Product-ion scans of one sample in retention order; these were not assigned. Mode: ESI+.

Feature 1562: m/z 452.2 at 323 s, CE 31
|m/e|Height %|
|:---|:---|
|145.0|10|
|146.0|4|
|216.8|7|
|217.9|5|
|288.4|1|
|289.0|11|
|289.9|18|
|291.0|1|
|311.3|8|
|360.6|1|
|361.3|1|
|361.9|4|
|433.9|100|
|435.1|7|

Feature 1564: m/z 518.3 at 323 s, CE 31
|m/e|Height %|
|:---|:---|
|184.1|33|
|458.2|2|
|500.4|100|
|501.4|4|

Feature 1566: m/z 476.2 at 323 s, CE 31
|m/e|Height %|
|:---|:---|
|243.3|5|
|261.3|6|
|304.4|3|
|335.3|65|
|415.2|9|
|432.2|2|
|433.3|1|
|443.3|1|
|458.2|100|
|459.1|2|

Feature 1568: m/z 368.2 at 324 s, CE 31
|m/e|Height %|
|:---|:---|
|159.2|1|
|161.2|2|
|163.2|2|
|175.2|3|
|231.2|1|
|241.3|20|
|259.2|32|
|333.3|12|
|351.2|100|

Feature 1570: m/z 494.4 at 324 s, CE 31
|m/e|Height %|
|:---|:---|
|184.1|38|
|476.3|100|

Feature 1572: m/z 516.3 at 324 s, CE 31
|m/e|Height %|
|:---|:---|
|455.1|1|
|457.3|100|
|458.3|7|
|485.8|1|
|496.1|1|
|506.3|1|

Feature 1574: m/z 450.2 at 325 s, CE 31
|m/e|Height %|
|:---|:---|
|144.3|2|
|145.1|17|
|215.7|1|
|216.3|4|
|216.9|6|
|288.9|39|
|360.4|1|
|361.0|4|
|386.8|1|
|405.5|1|
|417.3|3|
|419.5|1|
|431.3|2|
|433.0|100|

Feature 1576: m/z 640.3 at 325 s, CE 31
|m/e|Height %|
|:---|:---|
|220.1|2|
|337.3|1|
|478.3|1|
|538.4|8|
|556.3|68|
|568.3|1|
|586.2|11|
|604.2|44|
|622.1|100|

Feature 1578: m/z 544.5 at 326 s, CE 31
|m/e|Height %|
|:---|:---|
|184.1|31|
|484.3|2|
|526.3|100|
|527.4|7|

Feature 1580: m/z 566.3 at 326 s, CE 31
|m/e|Height %|
|:---|:---|
|281.4|4|
|282.4|2|
|309.5|4|
|505.2|1|
|507.3|100|
|508.4|5|
|548.1|1|

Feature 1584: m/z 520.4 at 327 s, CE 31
|m/e|Height %|
|:---|:---|
|184.1|38|
|502.4|100|
|503.5|13|

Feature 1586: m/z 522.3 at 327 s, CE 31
|m/e|Height %|
|:---|:---|
|144.9|1|
|184.1|8|
|185.1|3|
|216.0|4|
|216.8|10|
|288.9|47|
|360.2|1|
|361.0|11|
|431.9|2|
|432.9|10|
|503.4|28|
|504.9|100|

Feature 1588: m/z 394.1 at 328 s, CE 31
|m/e|Height %|
|:---|:---|
|135.2|4|
|145.2|3|
|149.1|3|
|161.2|3|
|163.1|2|
|171.1|3|
|173.2|3|
|175.2|3|
|183.2|2|
|185.2|4|
|187.2|5|
|189.1|3|
|199.3|3|
|201.2|13|
|211.2|3|
|225.1|3|
|243.3|3|
|257.3|8|
|267.3|50|
|285.2|89|
|359.4|10|
|377.2|100|

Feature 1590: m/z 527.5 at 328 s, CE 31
|m/e|Height %|
|:---|:---|
|266.8|40|
|287.0|30|
|291.1|58|
|292.9|16|
|379.4|16|
|387.6|43|
|436.2|70|
|439.4|24|
|455.5|23|
|456.5|13|
|472.1|13|
|484.3|23|
|485.4|52|
|494.4|25|
|509.2|78|
|510.4|33|
|517.8|12|
|527.5|100|

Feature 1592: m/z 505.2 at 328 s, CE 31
|m/e|Height %|
|:---|:---|
|208.9|26|
|246.7|35|
|289.0|40|
|297.0|47|
|325.3|33|
|359.0|38|
|386.1|28|
|443.4|66|
|444.5|54|
|453.6|33|
|458.4|35|
|459.2|33|
|460.7|27|
|462.6|32|
|472.0|32|
|473.3|100|
|475.2|73|
|477.4|46|
|486.7|53|
|487.4|93|
|489.9|25|
|505.5|44|

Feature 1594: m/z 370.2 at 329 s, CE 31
|m/e|Height %|
|:---|:---|
|163.3|1|
|177.1|1|
|243.2|11|
|261.2|45|
|263.3|2|
|335.3|16|
|353.2|100|

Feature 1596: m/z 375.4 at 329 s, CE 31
|m/e|Height %|
|:---|:---|
|163.0|12|
|210.0|12|
|237.0|11|
|249.5|45|
|251.3|15|
|252.2|24|
|255.2|12|
|261.8|21|
|263.1|24|
|265.1|20|
|299.3|48|
|301.5|49|
|305.5|74|
|312.3|13|
|319.3|23|
|320.3|51|
|327.2|30|
|329.1|31|
|330.3|15|
|343.1|66|
|356.7|70|
|357.4|100|

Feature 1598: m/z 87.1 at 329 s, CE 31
|m/e|Height %|
|:---|:---|
|55.1|100|
|57.2|10|
|69.1|60|
|87.3|2|

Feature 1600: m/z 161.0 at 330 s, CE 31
|m/e|Height %|
|:---|:---|
|87.2|1|
|101.1|1|
|114.2|1|
|115.1|1|
|117.1|2|
|118.1|3|
|119.1|2|
|129.0|100|
|132.2|1|
|133.2|2|
|142.0|3|
|143.0|6|
|144.1|1|

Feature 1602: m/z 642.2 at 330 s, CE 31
|m/e|Height %|
|:---|:---|
|220.1|1|
|339.4|1|
|480.2|2|
|540.3|5|
|558.2|63|
|588.2|12|
|606.2|38|
|624.1|100|

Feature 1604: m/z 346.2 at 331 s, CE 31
|m/e|Height %|
|:---|:---|
|311.3|22|
|329.1|100|

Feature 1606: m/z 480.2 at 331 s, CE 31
|m/e|Height %|
|:---|:---|
|339.3|100|
|462.1|3|

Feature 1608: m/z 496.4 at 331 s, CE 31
|m/e|Height %|
|:---|:---|
|184.1|36|
|478.4|100|
|479.5|2|

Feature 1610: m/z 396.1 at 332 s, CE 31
|m/e|Height %|
|:---|:---|
|149.1|1|
|189.1|1|
|203.2|3|
|259.2|1|
|269.3|17|
|287.3|51|
|361.3|11|
|379.3|100|

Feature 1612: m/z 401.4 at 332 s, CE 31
|m/e|Height %|
|:---|:---|
|169.3|12|
|265.2|29|
|302.2|42|
|311.7|80|
|315.2|20|
|327.1|98|
|338.7|10|
|340.2|100|
|341.1|40|
|357.1|19|
|369.1|14|
|371.0|21|
|382.0|87|
|383.5|46|

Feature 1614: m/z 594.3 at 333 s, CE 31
|m/e|Height %|
|:---|:---|
|215.7|3|
|216.8|15|
|288.9|77|
|359.4|2|
|360.8|26|
|431.2|2|
|432.2|6|
|432.9|21|
|503.5|2|
|504.2|3|
|505.0|15|
|576.4|14|
|577.0|100|

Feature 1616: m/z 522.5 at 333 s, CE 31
|m/e|Height %|
|:---|:---|
|184.1|35|
|185.2|1|
|504.3|100|
|505.4|15|

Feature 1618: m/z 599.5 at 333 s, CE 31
|m/e|Height %|
|:---|:---|
|218.1|8|
|273.1|10|
|290.1|15|
|291.2|10|
|297.8|6|
|328.5|13|
|356.4|16|
|363.0|7|
|421.2|11|
|437.2|11|
|508.8|14|
|527.1|22|
|527.9|12|
|533.3|6|
|549.7|6|
|553.5|10|
|567.0|10|
|568.3|24|
|570.5|33|
|580.7|15|
|581.3|100|
|599.6|100|

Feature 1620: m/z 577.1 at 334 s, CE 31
|m/e|Height %|
|:---|:---|
|253.1|21|
|265.3|35|
|284.9|20|
|407.4|15|
|411.2|17|
|425.4|21|
|439.2|15|
|472.5|17|
|501.6|51|
|517.4|23|
|519.9|26|
|520.5|54|
|530.4|46|
|531.4|20|
|544.3|23|
|545.1|40|
|548.5|22|
|555.7|16|
|557.8|32|
|559.2|18|
|575.5|100|
|577.5|60|

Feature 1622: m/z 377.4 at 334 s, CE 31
|m/e|Height %|
|:---|:---|
|135.1|13|
|154.0|8|
|185.3|45|
|201.3|35|
|208.1|33|
|209.3|29|
|210.7|11|
|223.5|14|
|236.4|25|
|279.2|10|
|304.4|15|
|315.4|11|
|328.4|23|
|336.7|56|
|345.4|39|
|358.7|63|
|359.5|100|
|360.3|76|

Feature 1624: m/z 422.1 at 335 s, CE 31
|m/e|Height %|
|:---|:---|
|149.2|1|
|159.2|2|
|161.2|2|
|163.3|1|
|173.0|2|
|175.1|2|
|185.2|1|
|187.2|1|
|189.2|2|
|199.1|1|
|201.2|3|
|203.3|3|
|213.2|2|
|215.2|5|
|225.3|2|
|229.2|3|
|263.1|1|
|285.3|3|
|295.3|15|
|313.2|30|
|387.3|7|
|405.3|100|

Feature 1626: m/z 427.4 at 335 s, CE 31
|m/e|Height %|
|:---|:---|
|324.5|100|
|333.2|2|
|367.0|1|
|394.2|2|
|395.4|6|
|400.9|1|
|408.8|2|
|409.4|5|

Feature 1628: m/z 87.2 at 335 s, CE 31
|m/e|Height %|
|:---|:---|
|55.1|100|
|57.1|9|
|59.0|1|
|69.1|59|
|87.2|1|

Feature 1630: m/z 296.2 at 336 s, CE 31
|m/e|Height %|
|:---|:---|
|95.2|1|
|109.1|2|
|123.2|2|
|137.2|1|
|151.1|2|
|165.2|2|
|169.2|1|
|177.2|1|
|179.1|2|
|181.2|1|
|183.2|2|
|195.2|2|
|197.1|2|
|209.1|1|
|219.2|1|
|223.2|3|
|232.9|2|
|243.2|8|
|261.2|10|
|263.3|2|
|277.2|2|
|279.2|100|

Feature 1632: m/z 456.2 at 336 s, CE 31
|m/e|Height %|
|:---|:---|
|439.1|100|

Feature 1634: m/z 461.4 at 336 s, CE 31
|m/e|Height %|
|:---|:---|
|170.0|2|
|198.1|10|
|199.2|1|
|219.1|1|
|337.2|100|
|338.3|27|
|339.4|3|
|376.2|2|
|404.1|2|
|405.3|23|
|406.3|14|
|411.1|1|
|428.4|1|
|429.4|4|
|430.1|2|
|443.1|15|
|445.3|2|
|452.8|2|
|459.7|1|
|461.5|6|

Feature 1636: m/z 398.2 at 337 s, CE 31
|m/e|Height %|
|:---|:---|
|226.1|4|
|253.2|3|
|261.0|5|
|271.2|14|
|283.3|7|
|285.2|5|
|289.2|36|
|291.4|6|
|337.0|4|
|339.0|8|
|351.1|4|
|352.5|5|
|362.8|4|
|363.4|13|
|365.2|36|
|366.4|4|
|369.2|7|
|371.0|7|
|379.2|16|
|380.6|16|
|381.2|100|
|383.5|3|

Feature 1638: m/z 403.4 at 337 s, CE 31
|m/e|Height %|
|:---|:---|
|161.2|13|
|171.1|17|
|209.3|12|
|266.3|18|
|311.6|15|
|317.1|14|
|339.1|12|
|341.6|24|
|344.7|12|
|353.2|15|
|367.1|49|
|368.3|19|
|370.1|21|
|371.2|47|
|372.3|27|
|373.4|21|
|384.5|60|
|385.4|100|
|386.0|38|
|388.4|14|
|393.5|39|
|394.9|15|

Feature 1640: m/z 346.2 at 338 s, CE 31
|m/e|Height %|
|:---|:---|
|131.2|39|
|133.2|42|
|135.1|33|
|145.1|31|
|147.1|55|
|149.2|32|
|159.2|41|
|161.2|55|
|163.2|28|
|173.1|40|
|175.2|51|
|185.2|28|
|187.2|47|
|189.1|34|
|201.1|59|
|203.2|38|
|215.2|60|
|229.3|27|
|269.3|34|
|293.3|41|
|311.4|28|
|329.3|100|

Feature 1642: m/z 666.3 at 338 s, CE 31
|m/e|Height %|
|:---|:---|
|215.6|3|
|216.7|17|
|288.4|16|
|289.1|74|
|359.0|1|
|360.3|13|
|361.0|22|
|431.3|7|
|432.1|6|
|432.9|35|
|504.2|7|
|505.0|20|
|576.0|3|
|577.1|14|
|647.4|2|
|648.5|18|
|649.1|100|

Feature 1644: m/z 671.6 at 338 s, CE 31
|m/e|Height %|
|:---|:---|
|285.6|19|
|289.4|22|
|304.1|15|
|317.3|36|
|323.1|32|
|362.9|23|
|367.4|78|
|415.8|35|
|434.4|25|
|450.9|20|
|509.0|27|
|519.0|16|
|599.6|48|
|607.2|24|
|612.0|14|
|638.4|58|
|640.2|41|
|651.2|15|
|652.4|98|
|653.3|100|
|656.3|35|
|670.0|13|

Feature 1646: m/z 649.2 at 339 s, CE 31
|m/e|Height %|
|:---|:---|
|320.7|12|
|321.4|68|
|343.3|15|
|344.4|9|
|367.4|8|
|395.1|39|
|575.2|12|
|586.7|9|
|587.8|13|
|591.3|8|
|592.5|9|
|603.5|16|
|606.7|8|
|617.5|22|
|618.5|10|
|621.3|18|
|622.2|9|
|629.9|41|
|631.1|15|
|631.8|14|
|632.5|10|
|647.5|100|

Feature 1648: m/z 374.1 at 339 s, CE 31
|m/e|Height %|
|:---|:---|
|235.3|5|
|249.2|6|
|255.2|4|
|261.2|5|
|303.3|6|
|313.0|7|
|315.3|5|
|325.2|5|
|327.7|7|
|329.3|6|
|330.2|6|
|331.3|6|
|339.2|12|
|341.3|9|
|342.3|11|
|343.2|18|
|345.0|15|
|355.2|34|
|356.4|39|
|357.2|100|
|359.2|6|
|374.4|7|

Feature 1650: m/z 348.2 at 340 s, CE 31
|m/e|Height %|
|:---|:---|
|187.2|1|
|265.3|1|
|273.2|1|
|277.1|3|
|289.2|1|
|291.1|2|
|297.3|2|
|299.3|1|
|313.3|1|
|315.1|2|
|317.3|1|
|319.2|1|
|321.1|2|
|329.2|3|
|330.4|8|
|331.1|100|
|343.1|3|

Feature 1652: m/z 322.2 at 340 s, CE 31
|m/e|Height %|
|:---|:---|
|121.1|3|
|135.2|3|
|149.2|3|
|151.2|2|
|161.1|4|
|163.2|3|
|167.2|3|
|175.2|2|
|177.2|3|
|189.2|2|
|191.2|3|
|203.2|3|
|207.1|6|
|209.3|2|
|217.2|3|
|221.2|11|
|223.2|3|
|235.2|4|
|259.2|3|
|269.3|11|
|287.2|15|
|305.2|100|

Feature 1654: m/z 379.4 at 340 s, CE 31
|m/e|Height %|
|:---|:---|
|145.0|6|
|193.1|3|
|216.0|3|
|216.7|4|
|225.0|3|
|264.5|4|
|266.2|3|
|269.1|4|
|287.4|9|
|288.7|26|
|289.5|7|
|290.3|10|
|294.1|7|
|295.2|3|
|334.9|5|
|346.2|14|
|347.3|23|
|361.0|100|
|362.0|9|
|365.2|3|
|370.7|4|
|371.5|3|

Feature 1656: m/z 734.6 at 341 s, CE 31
|m/e|Height %|
|:---|:---|
|343.2|38|
|347.2|31|
|427.3|30|
|555.4|34|
|556.4|34|
|578.5|57|
|589.4|46|
|591.0|25|
|659.6|44|
|660.9|35|
|673.3|24|
|675.3|28|
|677.5|35|
|689.5|24|
|701.3|86|
|702.5|36|
|703.5|38|
|715.3|100|
|716.5|59|
|717.5|45|
|725.3|30|
|734.4|22|

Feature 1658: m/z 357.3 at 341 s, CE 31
|m/e|Height %|
|:---|:---|
|121.2|2|
|123.2|1|
|135.2|3|
|137.1|1|
|143.1|1|
|149.1|3|
|151.3|2|
|163.3|2|
|165.1|1|
|177.2|2|
|185.2|2|
|191.2|1|
|199.2|2|
|213.2|1|
|227.3|1|
|247.3|34|
|265.2|100|
|283.1|50|
|339.2|93|

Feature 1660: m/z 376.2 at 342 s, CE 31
|m/e|Height %|
|:---|:---|
|112.1|3|
|135.3|3|
|198.2|4|
|209.1|4|
|244.3|28|
|245.2|5|
|301.2|3|
|304.2|4|
|319.2|4|
|320.1|3|
|321.3|12|
|322.3|7|
|327.4|3|
|330.4|5|
|339.3|7|
|340.3|39|
|341.3|29|
|344.8|4|
|347.3|4|
|357.3|14|
|358.2|94|
|359.1|100|

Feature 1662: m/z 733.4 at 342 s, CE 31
|m/e|Height %|
|:---|:---|
|343.2|30|
|449.3|24|
|461.3|23|
|471.3|23|
|501.5|24|
|577.5|55|
|578.5|29|
|657.6|61|
|658.6|55|
|659.6|46|
|670.6|22|
|686.6|42|
|687.6|31|
|688.9|37|
|699.5|29|
|700.8|55|
|701.5|66|
|702.4|35|
|713.5|71|
|714.7|100|
|715.7|93|
|716.7|22|

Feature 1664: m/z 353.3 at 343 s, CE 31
|m/e|Height %|
|:---|:---|
|178.1|29|
|182.4|21|
|197.3|24|
|213.0|33|
|217.2|25|
|235.3|21|
|237.2|26|
|251.1|43|
|257.3|38|
|259.2|29|
|261.3|34|
|265.4|52|
|269.3|25|
|293.2|23|
|309.5|39|
|311.4|100|
|321.3|50|
|322.2|25|
|325.3|33|
|335.5|67|
|338.6|23|
|345.1|33|

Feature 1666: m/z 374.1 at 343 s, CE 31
|m/e|Height %|
|:---|:---|
|156.4|100|
|157.3|14|
|219.1|18|
|263.3|13|
|289.6|10|
|299.2|13|
|313.1|38|
|314.2|10|
|323.3|17|
|329.1|16|
|335.2|11|
|341.2|76|
|342.2|12|
|343.2|19|
|345.2|65|
|346.6|13|
|355.3|54|
|356.2|26|
|357.1|34|
|358.1|10|
|359.0|11|
|374.4|10|

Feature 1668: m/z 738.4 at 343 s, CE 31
|m/e|Height %|
|:---|:---|
|216.8|4|
|288.1|12|
|288.9|100|
|359.6|3|
|360.3|7|
|360.9|38|
|429.1|2|
|431.2|4|
|432.1|10|
|433.0|51|
|502.7|2|
|504.0|15|
|505.1|36|
|575.7|4|
|576.4|4|
|577.1|24|
|647.4|2|
|648.5|7|
|649.1|13|
|695.6|2|
|720.4|18|
|721.1|91|

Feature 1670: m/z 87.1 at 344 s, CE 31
|m/e|Height %|
|:---|:---|
|55.1|100|
|57.1|10|
|59.2|2|
|69.1|54|
|87.0|2|

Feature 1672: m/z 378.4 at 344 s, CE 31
|m/e|Height %|
|:---|:---|
|144.9|23|
|201.4|18|
|267.2|18|
|287.3|39|
|289.0|32|
|294.2|35|
|303.3|16|
|308.4|18|
|309.0|16|
|319.2|18|
|321.3|17|
|328.4|20|
|332.7|25|
|333.7|19|
|345.1|59|
|346.4|100|
|347.4|76|
|349.3|32|
|359.3|54|
|360.2|22|
|361.3|73|
|362.3|22|

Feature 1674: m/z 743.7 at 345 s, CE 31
|m/e|Height %|
|:---|:---|
|289.0|19|
|290.4|19|
|312.3|21|
|393.4|15|
|463.3|15|
|475.4|14|
|553.6|20|
|579.8|16|
|586.7|16|
|616.0|15|
|671.6|18|
|683.4|79|
|684.4|17|
|696.7|15|
|697.5|28|
|707.5|21|
|708.5|15|
|710.5|18|
|711.3|32|
|724.4|45|
|725.2|100|
|726.4|24|

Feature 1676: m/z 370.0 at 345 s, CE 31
|m/e|Height %|
|:---|:---|
|189.2|8|
|235.2|8|
|270.9|7|
|273.2|8|
|283.1|8|
|285.2|11|
|287.2|9|
|297.1|7|
|299.3|9|
|301.3|28|
|303.3|37|
|305.2|100|
|306.3|9|
|311.1|12|
|337.1|12|
|339.2|12|
|341.2|13|
|349.2|8|
|351.2|29|
|363.1|41|
|364.3|7|
|365.2|42|

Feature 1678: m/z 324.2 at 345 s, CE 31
|m/e|Height %|
|:---|:---|
|109.1|3|
|137.2|2|
|151.1|2|
|165.2|3|
|167.3|2|
|179.1|2|
|191.2|2|
|193.1|3|
|195.2|2|
|197.1|2|
|205.2|3|
|207.2|3|
|209.1|4|
|219.2|2|
|223.2|2|
|251.2|2|
|271.3|7|
|289.2|12|
|292.2|2|
|297.1|3|
|305.3|3|
|307.2|100|

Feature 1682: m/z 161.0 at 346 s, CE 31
|m/e|Height %|
|:---|:---|
|101.2|1|
|117.1|2|
|118.1|2|
|129.0|100|
|132.3|1|
|142.0|2|
|143.1|4|
|144.2|2|

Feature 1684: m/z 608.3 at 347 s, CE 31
|m/e|Height %|
|:---|:---|
|298.4|1|
|309.5|2|
|547.3|1|
|551.5|1|
|557.3|2|
|558.5|3|
|559.4|14|
|561.1|1|
|574.7|2|
|575.4|4|
|576.3|2|
|577.5|1|
|579.4|1|
|589.2|17|
|590.5|32|
|591.2|100|
|592.2|1|

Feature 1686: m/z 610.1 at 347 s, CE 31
|m/e|Height %|
|:---|:---|
|221.2|2|
|267.0|8|
|281.1|4|
|285.0|1|
|355.0|44|
|356.1|1|
|371.0|2|
|415.1|1|
|559.5|3|
|560.4|2|
|576.5|2|
|577.4|2|
|590.7|13|
|591.3|100|
|592.2|30|
|593.3|3|

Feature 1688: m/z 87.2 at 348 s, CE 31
|m/e|Height %|
|:---|:---|
|55.1|100|
|57.0|11|
|59.2|2|
|69.0|57|

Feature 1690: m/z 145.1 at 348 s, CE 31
|m/e|Height %|
|:---|:---|
|85.1|100|
|86.1|7|
|98.2|2|
|99.1|4|
|101.1|3|
|103.2|4|
|113.2|2|
|116.1|1|
|126.0|2|
|127.0|60|

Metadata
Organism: Rattus norvegicus
Instrument: Thermo Q Exactive Orbitrap
Material: brain tissue
Method: positive mode, reversed phase C18-PFP
Sample: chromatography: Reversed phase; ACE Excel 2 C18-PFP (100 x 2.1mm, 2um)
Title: Cocaine administration and withdrawal
